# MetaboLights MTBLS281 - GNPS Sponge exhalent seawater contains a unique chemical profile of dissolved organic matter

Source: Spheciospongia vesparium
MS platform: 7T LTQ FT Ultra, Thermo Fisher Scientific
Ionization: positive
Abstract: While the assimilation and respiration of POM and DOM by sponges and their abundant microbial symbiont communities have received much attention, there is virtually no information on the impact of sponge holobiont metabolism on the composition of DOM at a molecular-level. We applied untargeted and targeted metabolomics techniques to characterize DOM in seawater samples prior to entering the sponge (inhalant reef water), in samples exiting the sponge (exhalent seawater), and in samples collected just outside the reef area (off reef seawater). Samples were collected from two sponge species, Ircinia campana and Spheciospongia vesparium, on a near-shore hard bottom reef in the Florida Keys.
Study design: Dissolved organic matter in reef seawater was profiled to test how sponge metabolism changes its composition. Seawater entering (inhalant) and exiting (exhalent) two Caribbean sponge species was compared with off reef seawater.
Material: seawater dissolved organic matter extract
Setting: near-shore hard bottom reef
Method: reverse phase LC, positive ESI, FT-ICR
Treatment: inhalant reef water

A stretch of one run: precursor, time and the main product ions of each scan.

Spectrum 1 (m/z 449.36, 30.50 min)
431.228 1.000
432.098 0.636
405.276 0.423
403.045 0.259
421.224 0.250
381.252 0.205
406.261 0.199
391.200 0.195
404.308 0.169
347.294 0.153
360.981 0.129
422.275 0.117
428.520 0.106
321.101 0.100

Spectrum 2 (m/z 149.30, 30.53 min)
107.990 1.000
106.932 0.317
80.903 0.310
132.115 0.207
134.105 0.205
121.128 0.199
131.154 0.194
122.019 0.105
105.093 0.090
66.929 0.082
119.995 0.070
80.080 0.065
133.083 0.056

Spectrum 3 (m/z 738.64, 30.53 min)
720.183 1.000
694.930 0.950
679.524 0.891
465.305 0.822
691.771 0.665
694.241 0.642
693.001 0.564
419.314 0.518
328.312 0.511
678.389 0.481
671.167 0.477
480.235 0.469
405.242 0.449
611.447 0.443

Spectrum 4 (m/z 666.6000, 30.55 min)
649.171 1.000
602.376 0.855
648.330 0.654
623.103 0.644
631.711 0.522
639.490 0.516
622.263 0.454
620.098 0.451
302.323 0.431
581.216 0.429
636.772 0.397
566.192 0.389
550.380 0.378
432.816 0.370

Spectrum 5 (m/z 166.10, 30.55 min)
123.964 1.000
124.967 0.978
148.990 0.566
148.016 0.221
137.936 0.140
83.885 0.068
123.030 0.062
138.914 0.042
110.007 0.037
150.912 0.034
121.971 0.033
83.004 0.029
135.837 0.028
121.028 0.027

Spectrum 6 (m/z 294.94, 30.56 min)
226.858 1.000
277.058 0.686
276.146 0.667
278.103 0.247
235.139 0.244
267.188 0.203
250.072 0.169
249.147 0.155
252.105 0.145
251.014 0.139
253.045 0.136
266.154 0.098
248.187 0.097
236.032 0.095

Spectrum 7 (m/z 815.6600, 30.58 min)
757.426 1.000
769.118 0.217
653.403 0.215
773.451 0.200
797.182 0.192
683.380 0.171
725.680 0.147
771.404 0.146
383.304 0.140
806.555 0.124
342.202 0.119
775.054 0.110
409.179 0.104
747.058 0.100

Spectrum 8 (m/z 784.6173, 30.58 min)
668.404 1.000
766.496 0.633
666.507 0.558
716.376 0.356
726.529 0.334
738.116 0.322
489.035 0.262
724.328 0.242
445.237 0.221
625.751 0.211
564.235 0.207
648.745 0.189
407.074 0.187
458.092 0.163

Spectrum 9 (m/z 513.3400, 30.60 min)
495.170 1.000
469.082 0.692
513.340 0.660
496.343 0.483
470.132 0.458
444.970 0.450
467.204 0.450
451.184 0.442
454.377 0.289
477.114 0.227
377.034 0.204
485.271 0.190
486.217 0.189
257.071 0.180

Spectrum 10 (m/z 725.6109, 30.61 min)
432.019 1.000
708.320 0.712
430.955 0.324
666.314 0.318
667.356 0.277
684.027 0.261
711.919 0.246
355.160 0.203
407.222 0.194
564.399 0.190
658.585 0.171
220.119 0.168
449.283 0.147
449.904 0.143

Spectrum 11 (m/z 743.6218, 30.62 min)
697.831 1.000
659.054 0.793
726.351 0.770
384.256 0.572
641.521 0.524
651.081 0.521
726.916 0.516
490.296 0.515
628.823 0.495
684.232 0.480
700.407 0.453
512.389 0.444
677.151 0.443
682.214 0.421

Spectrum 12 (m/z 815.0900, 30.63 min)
768.541 1.000
770.680 0.848
796.495 0.719
683.332 0.461
607.539 0.409
651.588 0.376
309.150 0.358
779.008 0.355
797.048 0.335
530.132 0.290
375.018 0.276
616.903 0.252
347.266 0.248
447.466 0.247

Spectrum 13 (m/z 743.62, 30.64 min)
725.382 1.000
726.619 0.261
533.539 0.231
696.553 0.204
727.448 0.194
442.719 0.189
607.100 0.184
316.363 0.162
683.388 0.161
697.253 0.156
544.561 0.141
617.132 0.140
403.112 0.131
607.795 0.124

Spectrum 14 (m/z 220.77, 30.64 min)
203.106 1.000
202.069 0.824
204.093 0.709
178.091 0.459
179.019 0.294
176.151 0.285
192.072 0.258
162.020 0.197
193.060 0.150
161.039 0.146
159.997 0.146
176.950 0.142
205.222 0.134
150.064 0.123

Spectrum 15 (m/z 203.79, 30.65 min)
186.091 1.000
163.041 0.672
162.008 0.643
187.053 0.564
175.076 0.498
175.973 0.491
125.994 0.374
161.049 0.310
188.981 0.298
185.064 0.254
167.929 0.243
134.012 0.209
147.954 0.190
188.057 0.186

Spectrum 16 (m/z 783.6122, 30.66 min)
765.609 1.000
765.001 0.628
637.492 0.307
485.721 0.292
298.080 0.286
737.022 0.276
469.408 0.249
766.288 0.217
477.236 0.216
666.187 0.200
484.498 0.193
619.235 0.180
349.068 0.179
730.634 0.158

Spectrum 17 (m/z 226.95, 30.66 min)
158.906 1.000
208.148 0.132
209.131 0.114
199.068 0.056
168.138 0.043
198.069 0.043
184.228 0.039
185.052 0.035
180.972 0.031
210.052 0.030
167.069 0.028
185.956 0.025
166.100 0.025

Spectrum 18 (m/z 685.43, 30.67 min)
667.242 1.000
639.147 0.607
641.275 0.404
547.135 0.392
668.391 0.370
331.385 0.308
627.052 0.298
503.379 0.248
617.038 0.208
353.089 0.203
601.330 0.198
568.460 0.198
377.448 0.198
656.513 0.183

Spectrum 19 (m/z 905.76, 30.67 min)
623.594 1.000
887.384 0.594
768.892 0.577
869.109 0.479
858.991 0.420
791.280 0.329
829.149 0.311
837.136 0.309
821.110 0.265
536.343 0.261
499.176 0.260
602.409 0.249
354.798 0.211
712.393 0.202

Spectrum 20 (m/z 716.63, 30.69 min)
698.223 1.000
575.588 0.790
461.139 0.546
648.336 0.519
548.410 0.477
669.619 0.416
424.282 0.350
583.619 0.338
689.172 0.294
458.156 0.277
631.434 0.261
645.666 0.249
699.211 0.245
671.288 0.239

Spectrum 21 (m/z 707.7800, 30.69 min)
689.196 1.000
690.283 0.864
664.527 0.611
385.071 0.600
662.238 0.472
505.215 0.466
639.032 0.440
520.262 0.434
626.833 0.423
663.620 0.338
647.166 0.311
573.808 0.302
531.276 0.301
384.240 0.301

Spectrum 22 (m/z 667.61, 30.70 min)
623.329 1.000
649.402 0.967
598.864 0.803
607.342 0.730
349.128 0.687
650.211 0.539
609.571 0.538
397.435 0.517
490.983 0.471
493.572 0.463
505.019 0.370
632.094 0.338
583.106 0.320
637.227 0.306

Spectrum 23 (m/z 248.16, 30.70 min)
230.107 1.000
188.059 0.235
206.100 0.229
231.059 0.221
188.975 0.217
204.160 0.177
205.068 0.159
202.059 0.142
220.186 0.133
190.114 0.111
176.130 0.105
219.209 0.104
218.100 0.099
164.154 0.086

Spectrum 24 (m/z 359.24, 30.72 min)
341.230 1.000
342.200 0.599
340.185 0.273
314.152 0.244
313.007 0.205
331.106 0.191
315.170 0.179
316.340 0.170
332.195 0.161
291.096 0.154
299.011 0.146
300.110 0.113
256.255 0.109
301.298 0.099

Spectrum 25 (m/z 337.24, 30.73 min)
319.072 1.000
320.129 0.426
291.054 0.273
294.174 0.247
292.120 0.236
309.169 0.225
262.039 0.180
293.210 0.143
301.142 0.136
295.237 0.128
280.250 0.128
278.104 0.122
277.250 0.121
309.876 0.107

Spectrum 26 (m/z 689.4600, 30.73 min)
671.289 1.000
645.409 0.705
652.928 0.697
672.457 0.636
301.110 0.491
553.233 0.440
561.550 0.413
365.981 0.402
521.222 0.394
461.160 0.383
508.588 0.347
559.279 0.335
601.448 0.320
539.324 0.301

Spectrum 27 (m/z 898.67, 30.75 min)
813.295 1.000
860.183 0.661
782.430 0.493
830.970 0.430
487.182 0.404
600.883 0.394
829.472 0.383
841.009 0.357
703.793 0.348
641.508 0.344
766.423 0.344
804.493 0.336
770.958 0.335
289.068 0.314

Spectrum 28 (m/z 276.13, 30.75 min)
258.150 1.000
232.056 0.275
248.062 0.218
216.120 0.168
257.290 0.158
234.132 0.153
230.078 0.145
201.954 0.136
259.148 0.127
217.115 0.112
190.037 0.111
240.131 0.107
230.996 0.103
164.099 0.102

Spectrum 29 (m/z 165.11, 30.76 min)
147.971 1.000
123.938 0.980
82.957 0.238
146.960 0.181
122.957 0.154
122.065 0.128
136.950 0.127
58.894 0.062
145.030 0.052
120.975 0.048
150.014 0.040
96.022 0.035
138.030 0.034
135.048 0.033

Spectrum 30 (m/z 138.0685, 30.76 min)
96.864 1.000
120.963 0.897
110.947 0.400
123.030 0.324
68.888 0.275
109.977 0.262
95.914 0.217
109.082 0.151
119.938 0.123
55.925 0.110
129.065 0.084
123.890 0.066
115.959 0.054
81.944 0.048

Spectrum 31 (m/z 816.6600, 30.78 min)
758.415 1.000
774.186 0.328
748.879 0.237
564.883 0.212
419.177 0.210
798.592 0.162
780.188 0.147
770.173 0.147
363.236 0.147
728.255 0.139
769.668 0.121
747.616 0.116
726.080 0.113
333.345 0.112

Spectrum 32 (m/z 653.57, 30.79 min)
383.221 1.000
635.330 0.810
584.952 0.680
634.822 0.504
493.245 0.483
636.359 0.472
584.307 0.458
582.360 0.400
610.340 0.387
358.919 0.308
480.118 0.288
305.093 0.266
394.372 0.263
494.520 0.257

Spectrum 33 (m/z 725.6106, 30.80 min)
431.186 1.000
707.159 0.219
656.927 0.182
679.090 0.176
680.003 0.119
449.157 0.087
473.259 0.085
409.386 0.082
385.174 0.079
445.435 0.078
589.359 0.077
387.087 0.074
681.504 0.072
379.234 0.071

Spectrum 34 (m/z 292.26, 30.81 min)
219.186 1.000
274.195 0.238
275.217 0.082
250.149 0.042
264.041 0.041
246.117 0.038
249.058 0.033
233.216 0.032
251.063 0.032
234.233 0.029
248.001 0.028
232.018 0.026
220.255 0.024
247.184 0.022

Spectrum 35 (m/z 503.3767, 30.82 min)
487.178 1.000
485.147 0.757
459.344 0.353
435.217 0.253
192.920 0.225
486.078 0.224
443.230 0.209
458.335 0.195
448.301 0.171
444.816 0.161
387.148 0.161
462.684 0.131
457.299 0.109
358.191 0.106

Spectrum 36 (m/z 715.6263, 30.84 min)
646.922 1.000
672.416 0.611
451.122 0.585
525.301 0.532
595.443 0.394
613.442 0.383
697.360 0.328
669.182 0.318
481.252 0.285
698.122 0.275
497.430 0.269
453.248 0.269
645.391 0.267
643.247 0.266

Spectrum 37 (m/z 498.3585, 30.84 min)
438.347 1.000
480.251 0.401
481.156 0.277
454.081 0.125
455.210 0.074
439.220 0.074
470.193 0.070
430.744 0.068
430.122 0.053
413.123 0.050
462.178 0.049
362.848 0.040
409.119 0.040
419.949 0.040

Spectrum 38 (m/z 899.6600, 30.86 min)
853.083 1.000
454.095 0.614
881.216 0.500
811.608 0.402
522.207 0.348
533.124 0.323
855.625 0.299
783.854 0.288
802.287 0.279
663.199 0.271
839.395 0.263
755.801 0.258
614.552 0.253
870.489 0.219

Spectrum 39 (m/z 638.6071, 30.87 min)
311.314 1.000
283.325 0.692
621.026 0.234
620.219 0.111
594.294 0.089
581.366 0.077
610.442 0.059
523.267 0.057
553.042 0.049
506.251 0.047
325.357 0.045
502.063 0.044
580.287 0.039
595.240 0.036

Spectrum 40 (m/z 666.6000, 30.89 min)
649.289 1.000
293.165 0.732
598.154 0.556
622.309 0.550
648.282 0.530
607.239 0.500
599.252 0.422
520.147 0.403
530.719 0.399
481.295 0.354
630.236 0.354
507.453 0.331
329.364 0.317
531.476 0.305

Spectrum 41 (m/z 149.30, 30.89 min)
107.861 1.000
120.943 0.479
80.879 0.384
106.928 0.250
122.102 0.147
108.940 0.114
66.928 0.095
131.989 0.075
92.974 0.038
132.867 0.030
122.962 0.030

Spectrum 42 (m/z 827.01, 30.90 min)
782.806 1.000
708.254 0.706
681.408 0.586
504.501 0.561
799.362 0.547
817.154 0.469
666.903 0.425
779.995 0.397
690.067 0.374
781.038 0.362
818.053 0.361
554.986 0.358
575.181 0.345
494.215 0.344

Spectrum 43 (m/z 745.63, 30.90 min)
727.606 1.000
414.186 0.767
609.284 0.749
661.189 0.711
569.730 0.701
619.242 0.602
677.391 0.568
329.292 0.562
494.436 0.516
542.982 0.501
676.563 0.468
546.495 0.451
367.116 0.445
663.469 0.435

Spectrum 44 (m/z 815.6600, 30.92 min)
757.427 1.000
773.349 0.588
797.171 0.456
725.483 0.222
505.229 0.202
685.479 0.175
632.068 0.168
689.449 0.160
700.557 0.159
799.504 0.151
439.075 0.145
755.511 0.137
747.274 0.132
730.641 0.123

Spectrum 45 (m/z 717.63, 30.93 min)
673.271 1.000
681.326 0.998
671.326 0.773
699.425 0.750
632.318 0.624
576.589 0.615
472.727 0.603
532.255 0.581
655.175 0.513
686.222 0.502
659.125 0.459
295.028 0.430
643.487 0.427
372.760 0.415

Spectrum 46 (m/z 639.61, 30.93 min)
283.141 1.000
311.335 0.787
312.378 0.588
284.189 0.388
621.243 0.347
593.322 0.228
592.792 0.198
622.132 0.177
570.723 0.173
595.287 0.114
523.201 0.103
507.131 0.097
603.341 0.087
612.418 0.085

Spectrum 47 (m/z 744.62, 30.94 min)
726.404 1.000
685.223 0.444
698.566 0.342
716.386 0.340
727.280 0.268
613.214 0.268
332.933 0.261
627.470 0.227
606.788 0.200
611.169 0.187
573.864 0.178
728.416 0.176
552.742 0.156
676.846 0.150

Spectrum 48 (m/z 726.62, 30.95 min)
432.191 1.000
680.648 0.585
431.016 0.474
709.147 0.466
707.772 0.352
450.043 0.342
631.299 0.311
666.288 0.292
658.990 0.231
455.447 0.229
682.179 0.225
679.946 0.204
489.257 0.200
708.362 0.195

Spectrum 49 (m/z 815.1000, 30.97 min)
746.857 1.000
678.878 0.667
768.906 0.648
490.414 0.520
770.364 0.462
433.186 0.433
418.073 0.404
756.793 0.399
644.381 0.398
408.077 0.378
638.662 0.357
674.571 0.349
654.281 0.347
698.977 0.334

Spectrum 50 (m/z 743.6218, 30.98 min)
725.352 1.000
606.864 0.351
727.802 0.317
699.168 0.260
455.105 0.250
675.352 0.236
425.196 0.228
639.634 0.207
726.318 0.190
707.022 0.183
333.060 0.157
509.326 0.148
573.561 0.146
697.158 0.134

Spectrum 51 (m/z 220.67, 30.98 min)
203.059 1.000
202.002 0.916
204.047 0.680
179.004 0.424
178.081 0.386
192.055 0.345
175.069 0.290
176.133 0.267
177.017 0.254
162.021 0.243
205.037 0.206
192.934 0.160
150.072 0.154
165.165 0.141

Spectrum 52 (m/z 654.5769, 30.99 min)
654.580 1.000
637.250 0.374
611.150 0.293
610.218 0.173
618.223 0.157
633.026 0.142
636.274 0.122
612.554 0.114
509.396 0.100
601.081 0.081
626.359 0.075
591.206 0.074
585.927 0.072
357.202 0.071

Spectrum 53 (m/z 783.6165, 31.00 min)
728.374 1.000
765.658 0.871
666.582 0.551
715.129 0.387
739.319 0.321
419.278 0.274
665.625 0.254
737.248 0.247
402.244 0.237
724.799 0.190
646.893 0.188
501.059 0.188
379.242 0.164
760.362 0.161

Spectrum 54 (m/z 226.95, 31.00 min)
158.853 1.000
208.007 0.126
209.047 0.101
90.938 0.077
199.082 0.066
210.126 0.059
184.085 0.048
198.083 0.036
212.013 0.028
211.087 0.026
185.235 0.025
186.123 0.024
181.087 0.024
182.160 0.022

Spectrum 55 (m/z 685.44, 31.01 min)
667.247 1.000
638.911 0.671
549.234 0.521
656.316 0.411
616.517 0.407
372.942 0.381
618.024 0.290
639.547 0.288
648.919 0.270
365.038 0.256
617.141 0.234
652.334 0.234
430.255 0.228
382.411 0.212

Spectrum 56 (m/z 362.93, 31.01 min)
226.834 1.000
345.144 0.590
344.229 0.445
318.187 0.187
302.035 0.141
303.106 0.139
304.132 0.120
305.345 0.112
319.034 0.101
347.152 0.094
346.223 0.091
317.141 0.088
316.116 0.087
334.173 0.083

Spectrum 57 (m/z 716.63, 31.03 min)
575.492 1.000
670.019 0.597
672.207 0.576
698.469 0.511
647.991 0.441
577.061 0.417
325.313 0.405
699.133 0.403
414.324 0.380
643.194 0.372
435.142 0.318
481.412 0.306
569.475 0.287
368.219 0.266

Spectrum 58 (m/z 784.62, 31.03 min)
766.479 1.000
666.485 0.730
450.420 0.344
649.333 0.249
724.454 0.238
738.778 0.236
460.936 0.227
484.388 0.226
668.624 0.178
678.644 0.162
466.102 0.154
419.267 0.151
620.033 0.142
664.408 0.140

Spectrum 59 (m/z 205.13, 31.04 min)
163.926 1.000
186.998 0.487
163.091 0.449
177.034 0.439
188.028 0.428
190.102 0.196
145.991 0.174
162.086 0.153
123.049 0.096
175.082 0.096
161.030 0.095
159.198 0.077
146.985 0.076
177.975 0.068

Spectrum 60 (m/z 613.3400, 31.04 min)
595.351 1.000
545.121 0.301
577.374 0.298
585.216 0.251
566.940 0.229
569.465 0.207
549.576 0.175
552.399 0.174
486.058 0.173
568.475 0.165
596.214 0.155
420.318 0.143
418.160 0.139
359.290 0.127
